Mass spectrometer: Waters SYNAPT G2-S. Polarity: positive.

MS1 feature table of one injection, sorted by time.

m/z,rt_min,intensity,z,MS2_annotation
721.506,1.21,3.5e5,1,
663.453,1.27,2.8e5,1,
701.409,1.27,1.2e5,-,
430.243,1.27,5.4e4,-,C21H36NO8+
607.391,1.27,3.7e4,-,
301.217,1.36,2.1e4,-,
523.303,1.36,1.8e4,-,
133.087,1.36,1.7e4,-,
239.149,1.36,1.7e4,-,
414.215,1.36,1.5e4,-,
434.312,1.36,9.6e3,-,
479.278,1.36,9.4e3,-,
849.505,1.42,1.2e5,-,
485.358,1.42,1.1e5,-,
385.274,1.42,7.9e4,-,
462.291,1.42,2.7e4,-,
367.300,1.50,4.0e4,-,
309.221,1.50,2.2e4,-,
445.292,1.50,1.8e4,-,
271.060,1.56,3.8e4,-,
332.331,1.63,2.9e5,1,
769.549,1.63,3.8e4,-,
360.363,1.63,2.5e4,-,
442.333,1.63,1.4e4,-,
575.503,1.63,1.3e4,-,
806.569,1.71,7.4e6,-,
792.553,1.71,4.0e4,1,
758.568,1.77,2.3e6,1,C42H81NO8P+
756.553,1.77,5.1e5,1,
778.537,1.77,1.6e5,-,
754.537,1.77,4.4e4,-,
768.551,1.77,3.5e4,-,
808.515,1.77,9.7e3,-,
496.340,1.86,5.7e6,-,LPC 16:0; C24H50NO7P [M+H]+
184.074,1.86,5.2e5,-,
478.329,1.86,4.9e5,-,
502.329,1.86,1.3e5,-,
494.324,1.86,1.2e5,-,
623.503,1.86,6.9e4,-,
550.329,1.86,6.6e4,-,
599.502,1.86,2.9e4,-,
385.274,1.86,1.9e4,-,
475.285,1.86,1.2e4,-,
353.248,1.92,8.9e4,-,
482.323,1.92,4.0e4,-,
371.258,1.92,2.8e4,-,
518.254,1.92,1.8e4,-,
409.309,1.92,1.4e4,-,
253.195,1.92,1.4e4,-,
464.316,1.92,1.4e4,-,
462.302,1.92,1.1e4,-,
413.305,1.92,1.0e4,-,
397.309,1.92,9.4e3,-,
480.278,2.07,5.5e6,1,
498.287,2.07,8.0e5,1,
355.263,2.07,2.7e5,1,
450.267,2.07,1.6e5,1,
126.023,2.07,1.2e5,1,
462.357,2.07,9.8e4,-,
497.305,2.07,9.4e4,-,
515.313,2.07,5.5e4,1,
465.271,2.07,5.4e4,1,
223.148,2.07,3.0e4,1,
309.258,2.07,3.0e4,1,
452.280,2.07,2.8e4,1,
314.142,2.07,2.1e4,1,
161.133,2.07,1.9e4,1,
300.127,2.07,1.8e4,1,
325.253,2.07,1.7e4,1,
147.117,2.07,1.0e4,-,
327.268,2.07,9.8e3,-,
249.164,2.07,9.3e3,-,
263.180,2.13,1.2e4,1,
288.127,2.13,1.1e4,-,
373.273,2.13,9.4e3,1,
193.101,2.13,9.3e3,-,
496.272,2.22,1.4e6,1,C26H42NO6S+
478.262,2.22,7.1e5,1,
460.251,2.22,3.6e5,1,
335.237,2.22,1.4e5,1,
317.227,2.22,4.0e4,1,
235.149,2.22,1.7e4,1,
378.173,2.22,1.2e4,1,
411.250,2.22,9.7e3,-,
552.239,2.28,5.1e5,1,
536.263,2.28,1.1e5,1,
514.284,2.28,5.8e4,1,
572.336,2.28,4.4e4,1,
590.194,2.28,3.6e4,1,
574.220,2.28,2.7e4,1,
427.224,2.28,9.5e3,-,
250.094,2.37,7.0e4,-,
136.062,2.37,5.6e4,-,
476.246,2.37,2.6e4,-,
696.436,2.37,1.1e4,1,
732.551,2.37,1.1e4,-,
608.384,2.37,1.0e4,-,
410.181,2.43,2.6e4,1,
494.256,2.43,2.4e4,-,
394.149,2.43,1.4e4,-,
550.222,2.43,1.3e4,-,
740.462,2.43,1.2e4,-,
304.300,2.43,1.1e4,1,
784.488,2.43,1.0e4,-,
632.404,2.43,9.8e3,1,
513.298,2.51,6.0e4,1,
593.213,2.51,2.3e4,-,
594.209,2.51,1.8e4,-,
534.228,2.51,1.4e4,-,
285.098,2.51,1.2e4,1,
167.093,2.57,2.4e4,-,
502.259,2.57,1.7e4,1,
538.280,2.72,1.9e5,1,
592.210,2.72,9.0e4,-,
576.236,2.72,5.6e4,1,
806.568,2.78,3.4e5,1,C46H80NO8P [M+H]+
465.278,2.78,1.5e5,1,
536.244,2.78,1.0e5,1,
832.583,2.78,4.8e4,1,
466.271,2.78,4.1e4,-,
557.256,2.78,3.6e4,1,
830.567,2.78,2.9e4,-,
518.233,2.78,2.7e4,-,
484.249,2.78,1.2e4,-,
580.304,2.78,9.3e3,-,
614.345,2.87,9.6e3,-,
463.213,3.02,2.2e4,1,
463.129,3.02,1.9e4,1,
462.268,3.08,7.7e6,1,C26H40NO4S+
337.253,3.08,1.3e6,1,
319.242,3.08,4.2e5,1,
209.133,3.08,2.1e5,1,
574.351,3.08,2.0e5,1,
227.143,3.08,8.6e4,1,
179.086,3.08,4.6e4,1,
462.567,3.08,4.2e4,1,
165.070,3.08,4.2e4,-,
183.117,3.08,4.1e4,1,
141.070,3.08,4.0e4,-,
128.063,3.08,3.3e4,-,
199.149,3.08,3.3e4,1,
211.148,3.08,3.1e4,1,
293.226,3.08,2.9e4,-,
152.063,3.08,2.9e4,-,
178.078,3.08,2.7e4,-,
352.158,3.08,2.7e4,1,
208.064,3.08,2.7e4,-,
420.220,3.08,2.7e4,1,
155.086,3.08,2.6e4,-,
354.173,3.08,2.5e4,1,
225.164,3.08,2.4e4,1,
295.206,3.08,2.4e4,1,
153.070,3.08,2.4e4,-,
169.102,3.08,2.3e4,-,
463.305,3.08,2.3e4,-,
157.102,3.08,2.1e4,1,
142.078,3.08,2.1e4,-,
227.180,3.08,1.9e4,1,
185.133,3.08,1.9e4,-,
194.109,3.08,1.8e4,-,
368.189,3.08,1.8e4,1,
197.133,3.08,1.8e4,1,
229.159,3.08,1.8e4,1,
181.102,3.08,1.7e4,-,
167.086,3.08,1.7e4,-,
171.117,3.08,1.7e4,1,
237.164,3.08,1.7e4,1,
193.101,3.08,1.5e4,-,
168.082,3.08,1.5e4,-,
195.116,3.08,1.4e4,-,
295.242,3.08,1.4e4,-,
277.195,3.08,1.3e4,1,
143.086,3.08,1.3e4,-,
463.119,3.08,1.2e4,-,
462.771,3.08,1.2e4,3,
444.256,3.08,1.2e4,1,
115.055,3.08,1.2e4,-,
129.069,3.08,1.1e4,-,
156.093,3.08,1.1e4,-,
243.174,3.08,1.1e4,1,
463.234,3.08,9.8e3,3,
463.222,3.14,2.3e4,1,
537.298,3.23,3.6e4,-,
568.339,3.29,3.7e5,1,LPC 22:6; C30H50NO7P [M+H]+
184.074,3.29,7.2e4,1,
550.328,3.29,1.3e4,1,
524.370,3.37,6.8e5,1,LPC 18:0; C26H54NO7P [M+H]+
544.339,3.37,3.3e5,1,LPC 20:4; C28H50NO7P [M+H]+
506.360,3.37,2.8e4,1,
366.173,3.37,2.2e4,1,
526.328,3.37,1.3e4,1,
522.354,3.43,4.3e5,1,
542.323,3.43,2.9e4,1,
241.159,3.43,2.2e4,1,
504.344,3.43,1.9e4,1,
510.355,3.43,1.8e4,1,
520.339,3.52,7.8e5,1,LPC 18:2; C26H50NO7P [M+H]+
498.287,3.52,4.5e5,1,
480.369,3.52,7.9e4,1,
450.267,3.52,7.9e4,1,
502.328,3.52,3.1e4,1,
497.304,3.52,2.7e4,-,
136.062,3.52,2.1e4,-,
452.280,3.52,1.7e4,1,
515.313,3.52,1.5e4,1,
496.340,3.58,2.4e6,1,LPC 16:0; C24H50NO7P [M+H]+
496.272,3.58,6.1e5,1,
478.262,3.58,3.4e5,1,
460.251,3.58,2.0e5,1,
552.238,3.58,1.6e5,1,
478.328,3.58,1.2e5,1,
335.237,3.58,7.0e4,1,
104.108,3.58,3.0e4,-,
536.267,3.58,2.3e4,-,
514.284,3.58,2.1e4,1,
317.226,3.58,2.0e4,1,
572.336,3.58,1.2e4,1,
494.323,3.64,6.6e4,1,
518.323,3.64,1.6e4,1,
590.194,3.64,1.1e4,1,
476.246,3.64,1.1e4,-,
482.360,3.73,1.4e4,1,
513.299,3.79,3.7e4,1,
526.292,3.79,2.3e4,1,
502.292,3.87,2.8e4,1,
482.324,3.87,1.6e4,1,
484.280,3.87,1.3e4,1,
410.181,3.87,1.1e4,1,
448.251,3.87,9.5e3,1,
480.312,3.94,1.3e4,1,
268.104,4.02,1.3e4,-,
631.378,4.02,1.1e4,-,
629.356,4.08,5.2e4,1,
454.292,4.08,1.1e4,-,
554.254,4.23,1.3e6,1,C27H33FN7O5+
574.351,4.23,2.1e5,1,
648.387,4.23,1.5e4,1,
520.270,4.29,4.7e4,1,
429.240,4.29,3.2e4,1,
413.266,4.29,1.8e4,1,
462.414,4.38,6.6e4,1,
463.360,4.38,4.4e4,1,
462.566,4.38,3.2e4,-,
463.218,4.38,2.6e4,1,
463.135,4.38,1.2e4,-,
166.075,4.38,1.1e4,-,
462.770,4.38,1.0e4,-,
395.255,4.38,9.4e3,1,
463.127,4.44,1.7e4,1,
463.212,4.44,1.7e4,1,
537.298,4.52,2.5e4,-,
516.298,4.52,1.4e4,1,
137.046,4.59,6.7e5,1,
652.337,4.59,1.1e5,1,
119.036,4.59,2.0e4,-,
110.035,4.59,1.5e4,-,
480.369,4.65,4.7e4,-,
497.304,4.65,1.8e4,-,
515.313,4.65,1.1e4,-,
240.102,5.02,8.9e4,1,
632.271,5.02,1.1e4,1,
391.283,5.02,9.9e3,-,
335.237,5.15,7.8e4,1,
166.073,5.15,2.6e4,-,
317.226,5.15,2.5e4,1,
271.169,5.15,1.8e4,-,
235.148,5.15,1.6e4,1,
253.159,5.15,1.2e4,-,
429.299,5.15,1.1e4,-,
160.076,5.15,1.1e4,-,
353.248,5.23,2.4e5,1,
377.145,5.23,2.3e5,1,C17H21N4O6+
371.258,5.23,8.3e4,1,
414.303,5.23,2.6e4,-,
389.268,5.23,2.4e4,1,
225.124,5.23,1.1e4,-,
411.289,5.23,1.1e4,-,
307.242,5.23,9.6e3,-,
596.300,5.23,9.6e3,1,
631.347,5.29,4.3e4,1,
666.383,5.29,3.9e4,1,
413.304,5.29,2.3e4,-,
613.336,5.29,1.6e4,1,
444.310,5.29,1.3e4,-,
405.263,5.29,1.1e4,-,
632.404,5.38,4.6e4,1,
570.282,5.38,3.3e4,1,
687.313,5.38,1.4e4,1,
612.307,5.38,1.1e4,1,
387.253,5.52,3.5e4,1,
316.212,5.52,1.7e4,1,
369.242,5.52,1.4e4,-,
546.282,5.52,1.4e4,1,
492.277,5.52,1.4e4,1,
534.295,5.65,1.6e4,1,
603.292,5.73,9.9e4,1,
341.305,5.73,6.7e4,1,
565.313,5.73,4.6e4,1,
583.323,5.73,4.5e4,1,
659.258,5.73,2.8e4,1,
361.273,5.73,2.3e4,1,
639.289,5.73,2.3e4,1,
621.302,5.73,1.7e4,1,
643.284,5.73,1.3e4,-,
585.282,5.73,1.2e4,-,
623.315,5.73,1.2e4,-,
505.290,5.73,9.9e3,1,
263.139,5.73,9.5e3,-,
339.290,5.79,1.2e4,-,
355.263,5.88,4.5e6,1,
373.274,5.88,6.8e5,1,
447.250,5.88,4.0e5,1,
431.277,5.88,1.0e5,1,
213.164,5.88,4.2e4,1,
839.562,5.88,3.4e4,1,
159.117,5.88,3.4e4,1,
245.154,5.88,3.2e4,-,
247.171,5.88,2.7e4,1,
241.195,5.88,2.4e4,1,
207.113,5.88,2.2e4,1,
145.102,5.88,2.1e4,1,
426.320,5.88,1.9e4,1,
261.185,5.88,1.9e4,1,
273.185,5.88,1.9e4,1,
817.582,5.88,1.9e4,1,
239.180,5.88,1.8e4,1,
259.169,5.88,1.8e4,-,
255.211,5.88,1.7e4,1,
313.216,5.88,1.5e4,1,
505.209,5.88,1.1e4,-,
201.164,5.88,9.7e3,-,
446.272,5.88,9.5e3,-,
215.180,5.88,9.4e3,-,
131.086,5.88,9.3e3,-,
447.092,5.94,1.4e4,1,
271.060,5.94,1.4e4,-,
446.290,5.94,1.3e4,1,
518.287,5.94,1.0e4,-,
246.172,6.02,6.9e4,-,
313.274,6.02,2.2e4,1,
537.282,6.02,1.4e4,-,
555.291,6.02,1.3e4,-,
682.378,6.02,1.1e4,1,
460.251,6.08,8.7e4,-,
332.331,6.08,3.8e4,1,
570.248,6.08,2.4e4,1,
304.300,6.08,2.0e4,-,
445.235,6.08,1.7e4,1,
608.205,6.08,1.1e4,1,
514.283,6.08,1.1e4,1,
371.258,6.15,3.2e4,1,
173.130,6.15,2.4e4,-,
341.247,6.15,1.5e4,1,
290.160,6.15,1.3e4,-,
476.246,6.15,1.3e4,1,
361.274,6.15,1.3e4,1,
570.281,6.23,6.3e4,1,
546.282,6.23,1.4e4,-,
552.272,6.23,1.3e4,-,
554.324,6.23,1.1e4,1,
608.238,6.23,1.0e4,-,
137.046,6.37,1.9e6,1,
307.044,6.37,1.1e6,1,
291.070,6.37,2.6e5,1,
559.150,6.37,1.0e5,1,C20H24N8NaO10+
159.028,6.37,9.0e4,1,
175.002,6.37,6.0e4,-,
119.036,6.37,4.5e4,1,
110.036,6.37,4.1e4,-,
603.292,6.37,3.6e4,1,
341.305,6.37,3.6e4,-,
565.312,6.37,2.4e4,1,
583.323,6.37,2.3e4,1,
339.289,6.37,1.5e4,-,
633.356,6.37,1.3e4,1,
581.307,6.37,1.1e4,-,
621.302,6.37,9.7e3,1,
659.258,6.37,9.6e3,1,
412.284,6.43,2.7e5,1,
504.271,6.43,1.1e5,1,
488.297,6.43,4.1e4,1,
313.274,6.43,2.8e4,1,
537.282,6.43,1.9e4,-,
756.378,6.43,1.2e4,-,
305.161,6.52,1.6e4,-,
448.305,6.52,9.5e3,1,
430.295,6.58,1.5e5,1,glycocholic acid; C26H43NO6 [M+H-2H2O]+
232.155,6.58,7.5e4,1,
524.369,6.58,1.1e4,1,
423.198,6.58,1.1e4,-,
520.270,6.64,4.8e4,1,
574.200,6.64,2.9e4,1,
558.226,6.64,2.6e4,1,
538.280,6.64,1.4e4,-,
518.233,6.64,1.3e4,-,
502.258,6.64,1.2e4,1,
465.284,6.64,9.3e3,-,
462.267,6.72,2.2e6,1,
480.278,6.72,3.9e5,1,
120.082,6.72,2.2e5,1,
